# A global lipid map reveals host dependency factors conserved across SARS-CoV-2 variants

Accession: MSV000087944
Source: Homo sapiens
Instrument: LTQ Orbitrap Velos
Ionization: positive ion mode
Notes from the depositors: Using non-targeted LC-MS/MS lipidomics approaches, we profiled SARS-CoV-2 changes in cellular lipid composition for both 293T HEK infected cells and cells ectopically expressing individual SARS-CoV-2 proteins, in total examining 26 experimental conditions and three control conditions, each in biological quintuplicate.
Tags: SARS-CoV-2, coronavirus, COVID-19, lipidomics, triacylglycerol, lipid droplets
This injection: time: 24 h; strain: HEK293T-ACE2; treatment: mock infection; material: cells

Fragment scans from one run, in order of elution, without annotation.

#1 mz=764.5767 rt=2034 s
strong (>30%): 745.5747 746.6093
medium (5-30%): 633.7336 687.6521 704.5682 706.6190 727.6432 728.7379 729.6618 747.6022

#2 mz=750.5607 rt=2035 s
strong (>30%): 731.6969 732.5918 733.5599
medium (5-30%): 675.5214 688.7159 689.6345 690.5811 704.9816 714.5452 715.6002

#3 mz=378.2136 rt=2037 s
strong (>30%): 360.2784
medium (5-30%): 97.0642 98.9814 123.0714 304.1761 318.1892 334.1646 336.2913 343.2658 361.2328

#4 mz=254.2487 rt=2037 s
strong (>30%): 100.0954 182.2258 196.0772 236.0818
medium (5-30%): 137.0457 168.1499 179.1779 194.0659 208.1658 237.1458

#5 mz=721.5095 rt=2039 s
strong (>30%): 661.3441 702.6086 703.5764
medium (5-30%): 633.5500 647.5178 659.5801 664.8101 675.7202 685.5741 704.5128

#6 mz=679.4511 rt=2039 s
strong (>30%): 623.3384 661.5658
medium (5-30%): 567.2758 605.4324 607.4657 660.7799 662.5083
weak (<5%): 551.5228 619.5328
